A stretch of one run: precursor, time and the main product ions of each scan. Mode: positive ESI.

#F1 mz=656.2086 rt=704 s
{"peaks": [[653.434, 71], [653.196, 71], [652.937, 100], [652.693, 70], [641.424, 41], [439.284, 53]]}

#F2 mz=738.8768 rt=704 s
{"peaks": [[737.240, 37], [736.997, 75], [736.743, 100], [736.495, 70], [735.997, 19], [735.499, 19], [723.490, 18], [496.329, 21], [460.301, 20], [447.293, 17], [433.281, 19], [431.282, 24], [409.265, 29], [380.248, 20]]}

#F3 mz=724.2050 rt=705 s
{"peaks": [[721.487, 51], [721.161, 100], [720.826, 44], [706.487, 40], [706.152, 38], [563.382, 33], [525.347, 38], [505.336, 40], [496.332, 41], [467.309, 59], [447.295, 37], [438.291, 57], [409.269, 44], [117.095, 32]]}

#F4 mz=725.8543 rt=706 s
{"peaks": [[706.824, 80], [706.487, 81], [706.154, 98], [679.465, 79], [525.352, 70], [505.336, 66], [496.330, 71], [467.309, 100], [447.295, 65], [438.792, 56], [438.292, 64], [409.770, 54], [409.272, 96], [380.251, 63]]}

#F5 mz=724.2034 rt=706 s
{"peaks": [[721.492, 99], [721.162, 93], [720.822, 76], [679.466, 75], [621.418, 65], [554.371, 57], [505.337, 76], [496.333, 81], [467.813, 57], [467.312, 93], [447.296, 71], [438.291, 100], [409.269, 99], [380.246, 73]]}

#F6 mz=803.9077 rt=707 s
{"peaks": [[754.909, 44], [740.852, 100], [740.515, 44], [740.173, 47], [737.503, 41], [726.840, 35], [726.160, 44], [725.840, 89], [725.473, 44], [584.889, 36], [533.352, 38], [526.349, 54], [467.314, 40], [175.136, 47]]}

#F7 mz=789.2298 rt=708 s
{"peaks": [[740.841, 94], [740.504, 70], [740.179, 39], [726.168, 36], [725.836, 93], [725.506, 100], [679.465, 38], [563.374, 29], [562.366, 31], [533.366, 27], [511.342, 25], [489.320, 35]]}

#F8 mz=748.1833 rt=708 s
{"peaks": [[744.510, 4], [727.167, 5], [726.842, 14], [726.504, 38], [726.170, 62], [725.836, 100], [725.502, 79]]}

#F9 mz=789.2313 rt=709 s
{"peaks": [[787.534, 21], [740.837, 38], [740.511, 100], [740.188, 43], [726.164, 21], [725.830, 69], [725.503, 63], [562.374, 23], [511.337, 23], [460.303, 20], [446.801, 20], [417.270, 23], [409.768, 24], [409.269, 25]]}

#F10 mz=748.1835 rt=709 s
{"peaks": [[745.512, 5], [744.847, 5], [726.838, 16], [726.501, 36], [726.168, 76], [725.834, 100], [725.501, 77]]}

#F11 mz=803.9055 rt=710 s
{"peaks": [[789.195, 30], [783.544, 18], [774.198, 24], [740.505, 49], [726.486, 24], [726.165, 39], [725.840, 100], [725.495, 98], [555.367, 19], [525.336, 18], [497.825, 18], [439.280, 34], [226.957, 20], [117.093, 18]]}

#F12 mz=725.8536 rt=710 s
{"peaks": [[679.461, 55], [621.427, 36], [583.393, 44], [554.374, 36], [525.352, 58], [505.335, 41], [496.331, 79], [467.310, 80], [447.294, 61], [438.288, 100], [409.268, 62], [389.253, 51], [380.249, 63], [117.096, 47]]}

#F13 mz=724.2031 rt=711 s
{"peaks": [[679.457, 54], [621.418, 70], [563.374, 44], [525.352, 76], [505.334, 73], [496.332, 65], [467.812, 62], [467.310, 73], [447.293, 46], [438.793, 44], [438.291, 100], [409.268, 80], [389.251, 41], [380.246, 49]]}

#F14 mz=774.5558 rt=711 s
{"peaks": [[773.031, 11], [772.522, 12], [772.271, 24], [726.839, 23], [726.501, 45], [726.168, 60], [725.832, 100], [725.499, 54], [679.461, 9], [496.337, 12], [482.319, 10], [467.308, 13], [466.977, 11], [226.952, 12]]}

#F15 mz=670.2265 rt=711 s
{"peaks": [[668.453, 5], [668.198, 8], [667.951, 23], [667.780, 5], [667.699, 48], [667.447, 63], [667.196, 100], [666.948, 53], [666.706, 7], [656.192, 7], [655.941, 5]]}

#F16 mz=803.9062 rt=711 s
{"peaks": [[789.208, 28], [774.865, 33], [774.541, 22], [774.197, 27], [740.508, 48], [726.505, 38], [726.159, 52], [725.839, 89], [725.491, 100], [497.830, 32], [226.954, 30]]}

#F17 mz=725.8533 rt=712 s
{"peaks": [[679.462, 48], [621.419, 49], [563.375, 48], [554.374, 50], [525.354, 66], [505.337, 44], [496.330, 69], [467.809, 43], [467.307, 74], [447.294, 55], [438.289, 85], [409.269, 100], [389.254, 38], [380.250, 68]]}

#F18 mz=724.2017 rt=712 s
{"peaks": [[679.459, 59], [621.413, 54], [563.373, 39], [525.351, 49], [496.835, 42], [496.332, 75], [467.809, 42], [467.310, 100], [447.294, 56], [438.789, 46], [438.290, 76], [409.271, 72], [389.253, 53], [380.249, 48]]}

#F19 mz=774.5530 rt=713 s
{"peaks": [[773.019, 18], [772.532, 10], [772.286, 10], [726.847, 15], [726.511, 21], [726.168, 57], [725.835, 100], [725.497, 58], [679.462, 13], [525.357, 10], [496.337, 10], [447.290, 11], [395.255, 12], [380.246, 12]]}

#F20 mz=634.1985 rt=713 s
{"peaks": [[632.441, 55], [631.442, 100], [226.953, 42], [158.969, 33]]}

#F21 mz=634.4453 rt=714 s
{"peaks": [[632.929, 41], [632.443, 82], [631.462, 44], [226.954, 100], [108.091, 47]]}

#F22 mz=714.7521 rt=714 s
{"peaks": [[583.396, 45], [554.877, 56], [554.378, 44], [525.350, 58], [496.835, 49], [496.333, 68], [467.309, 100], [447.297, 83], [438.789, 47], [438.285, 91], [409.271, 94], [389.256, 58], [351.227, 53], [117.095, 69]]}

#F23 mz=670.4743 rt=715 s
{"peaks": [[668.202, 10], [667.949, 33], [667.697, 41], [667.449, 100], [667.197, 88], [666.950, 58], [656.448, 9], [656.192, 14], [655.938, 9], [226.955, 5]]}

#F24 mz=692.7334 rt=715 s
{"peaks": [[690.456, 33], [689.733, 40], [689.461, 100], [689.206, 39], [688.958, 24], [677.956, 23], [468.308, 24], [226.953, 29], [216.925, 22]]}

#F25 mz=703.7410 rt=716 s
{"peaks": [[702.161, 45], [701.807, 49], [701.446, 64], [700.481, 62], [692.725, 59], [667.185, 65], [482.316, 43], [439.283, 60], [377.253, 48], [226.957, 100], [158.975, 49]]}

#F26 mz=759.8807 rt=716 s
{"peaks": [[758.009, 15], [741.524, 16], [741.182, 21], [740.851, 43], [740.516, 100], [740.171, 58], [714.733, 17], [621.421, 16], [505.316, 14], [467.818, 15], [447.301, 24], [409.266, 16], [226.957, 24], [132.106, 21]]}

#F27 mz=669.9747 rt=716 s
{"peaks": [[668.458, 8], [668.111, 6], [667.952, 26], [667.798, 6], [667.700, 54], [667.449, 81], [667.281, 5], [667.197, 100], [666.949, 80], [666.704, 17], [666.462, 35], [666.214, 8], [656.688, 5], [656.445, 8]]}

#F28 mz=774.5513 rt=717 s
{"peaks": [[773.024, 22], [772.766, 25], [772.520, 18], [772.272, 21], [726.834, 21], [726.498, 19], [726.171, 71], [725.840, 100], [725.499, 76], [598.893, 21], [518.346, 22], [496.332, 20], [467.308, 22], [453.293, 36]]}

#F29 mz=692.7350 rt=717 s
{"peaks": [[690.217, 51], [689.711, 54], [689.453, 56], [689.209, 100], [689.138, 67], [521.324, 51], [490.816, 51], [424.274, 58], [226.955, 51]]}

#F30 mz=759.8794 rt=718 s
{"peaks": [[741.513, 31], [740.838, 51], [740.510, 100], [740.175, 70], [737.502, 32], [692.462, 25], [525.358, 44], [495.058, 26], [489.328, 28], [431.279, 27], [402.262, 26], [380.252, 38], [375.238, 25], [132.107, 46]]}

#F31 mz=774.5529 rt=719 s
{"peaks": [[773.024, 32], [772.777, 25], [726.503, 33], [726.166, 74], [725.838, 100], [725.498, 77], [679.457, 25], [621.421, 29], [540.354, 24], [511.344, 31], [438.291, 26], [424.278, 29], [409.264, 26], [402.265, 24]]}

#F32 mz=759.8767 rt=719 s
{"peaks": [[757.001, 46], [740.495, 98], [576.385, 77], [547.359, 66], [496.329, 57], [467.304, 51], [460.806, 80], [447.291, 57], [438.287, 100], [433.269, 55], [431.269, 59], [409.274, 81], [380.249, 93], [117.095, 56]]}

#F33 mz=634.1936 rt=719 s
{"peaks": [[632.438, 50], [631.417, 46], [576.376, 51], [526.348, 53], [497.318, 41], [432.263, 48], [226.954, 100], [216.928, 59], [170.036, 59], [158.966, 97]]}

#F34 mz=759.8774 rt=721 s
{"peaks": [[740.177, 76], [737.503, 49], [679.457, 43], [583.397, 49], [547.369, 46], [496.334, 69], [489.323, 100], [467.312, 55], [438.288, 61], [402.262, 76], [373.243, 46], [351.231, 49], [132.107, 55], [99.084, 41]]}

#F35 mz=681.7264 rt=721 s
{"peaks": [[679.957, 21], [679.462, 100], [678.951, 20], [678.707, 18], [678.456, 50], [678.211, 20], [677.960, 36], [666.473, 18], [496.323, 15], [475.301, 14], [226.955, 21], [170.032, 13], [90.981, 17]]}

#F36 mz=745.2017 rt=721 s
{"peaks": [[743.503, 9], [743.262, 9], [743.013, 8], [742.760, 11], [742.504, 9], [741.502, 10], [726.832, 12], [726.499, 24], [726.168, 67], [725.835, 100], [725.501, 89], [467.315, 10], [447.293, 8], [409.269, 8]]}

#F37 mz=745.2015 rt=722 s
{"peaks": [[743.508, 10], [743.254, 7], [743.001, 13], [726.835, 6], [726.502, 30], [726.238, 7], [726.169, 62], [725.833, 71], [725.739, 8], [725.498, 100], [554.371, 6], [467.307, 7], [380.248, 8], [226.954, 8]]}

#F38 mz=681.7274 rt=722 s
{"peaks": [[679.458, 100], [679.040, 24], [678.706, 30], [678.452, 62], [666.452, 29], [665.942, 21], [526.343, 19], [511.341, 24], [482.309, 19], [453.286, 19], [445.299, 22], [432.270, 18], [226.955, 25], [216.925, 23]]}

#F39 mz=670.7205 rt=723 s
{"peaks": [[667.949, 20], [667.701, 32], [667.450, 54], [667.197, 100], [666.946, 20], [656.673, 12], [656.443, 16], [635.416, 10], [627.431, 13], [576.372, 10], [562.380, 11], [226.949, 15], [158.967, 11]]}

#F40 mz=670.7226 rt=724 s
{"peaks": [[668.472, 21], [667.943, 30], [667.703, 68], [667.445, 100], [667.194, 84], [656.188, 45], [655.945, 28], [475.303, 18], [435.957, 20], [405.251, 22], [226.953, 26], [216.926, 20], [176.068, 22], [133.090, 24]]}

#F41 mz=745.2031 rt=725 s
{"peaks": [[743.519, 35], [743.257, 30], [743.006, 32], [726.510, 37], [726.172, 51], [725.837, 100], [725.497, 88], [679.466, 28], [554.873, 29], [525.355, 33], [467.308, 50], [438.289, 66], [409.268, 40], [380.248, 29]]}

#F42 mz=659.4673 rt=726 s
{"peaks": [[657.186, 15], [656.941, 33], [656.702, 23], [656.446, 100], [656.191, 76], [655.940, 93], [645.429, 28], [645.183, 49], [644.941, 17], [526.338, 11], [226.953, 21], [216.926, 29], [158.971, 18], [90.983, 11]]}

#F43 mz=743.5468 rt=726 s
{"peaks": [[741.241, 19], [741.178, 21], [740.990, 27], [740.743, 63], [740.499, 100], [740.245, 89], [740.178, 30], [739.990, 45], [737.499, 18], [725.833, 42], [725.493, 34], [438.291, 26], [409.269, 17], [380.245, 17]]}

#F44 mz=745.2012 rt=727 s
{"peaks": [[743.511, 57], [743.257, 50], [737.505, 50], [729.486, 53], [729.238, 52], [726.164, 67], [725.834, 100], [725.501, 92], [525.349, 58], [496.330, 58], [467.310, 66], [447.295, 64], [409.271, 69], [186.127, 51]]}

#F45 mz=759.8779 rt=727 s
{"peaks": [[757.526, 54], [745.181, 80], [744.842, 74], [740.503, 68], [740.242, 100], [739.996, 65], [547.363, 69], [518.342, 59], [496.330, 88], [489.322, 61], [460.807, 62], [438.286, 63], [409.266, 56], [373.238, 54]]}

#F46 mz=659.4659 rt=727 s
{"peaks": [[657.444, 11], [656.953, 21], [656.693, 21], [656.650, 12], [656.434, 100], [656.193, 54], [655.937, 46], [645.432, 19], [645.191, 18], [644.933, 16], [467.309, 14], [226.953, 19], [216.925, 19], [158.968, 15]]}

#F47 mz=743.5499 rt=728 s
{"peaks": [[741.000, 17], [740.747, 43], [740.498, 100], [740.246, 96], [740.183, 22], [739.991, 39], [725.501, 23], [679.458, 17], [554.374, 17], [496.330, 27], [467.814, 18], [467.310, 21], [447.294, 21], [438.291, 16]]}

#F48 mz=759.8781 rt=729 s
{"peaks": [[745.520, 49], [745.185, 69], [744.851, 66], [740.742, 66], [740.502, 100], [740.243, 86], [739.995, 62], [525.351, 36], [438.288, 55], [431.282, 43], [402.265, 41], [226.956, 57], [216.926, 49], [117.096, 43]]}

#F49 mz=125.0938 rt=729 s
{"peaks": [[125.095, 32], [123.097, 24], [122.096, 25], [110.090, 11], [109.081, 14], [108.077, 11], [107.066, 43], [95.065, 15], [83.065, 100], [64.933, 18]]}

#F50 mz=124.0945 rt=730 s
{"peaks": [[124.091, 100], [122.100, 54], [121.092, 20], [120.084, 6], [109.080, 4], [108.081, 2], [107.077, 18], [106.069, 13], [105.049, 5], [95.063, 3], [83.065, 32], [79.060, 12], [64.933, 3], [62.935, 10]]}

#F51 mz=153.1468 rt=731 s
{"peaks": [[153.143, 100], [151.127, 2], [137.112, 2], [136.105, 2], [125.112, 11], [124.091, 4], [123.094, 2], [112.101, 2], [111.095, 5], [110.076, 2], [109.080, 3], [98.089, 7], [96.086, 6], [94.069, 2]]}

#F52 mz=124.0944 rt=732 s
{"peaks": [[124.091, 100], [122.100, 55], [121.093, 22], [109.081, 5], [107.064, 20], [106.070, 13], [106.055, 4], [105.049, 5], [84.069, 5], [83.064, 32], [79.059, 8], [62.936, 9]]}

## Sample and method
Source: Mus musculus
Mass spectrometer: impact
Preparation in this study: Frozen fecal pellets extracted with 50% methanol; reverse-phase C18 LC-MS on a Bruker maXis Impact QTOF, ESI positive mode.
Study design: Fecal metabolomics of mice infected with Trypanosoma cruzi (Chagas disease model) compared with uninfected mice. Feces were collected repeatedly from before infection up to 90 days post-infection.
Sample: method: LC-MS C18 positive ESI, maXis Impact; time: day 49 post-infection; infection phase: post; extract: 50% methanol; material: feces; health: Chagas disease (infected); treatment: Trypanosoma cruzi infection (CL+Luc); latitude and longitude as deposited: 32.84 N, 117.26 W
Keywords: Chagas, fecal, Trypanosoma cruzi
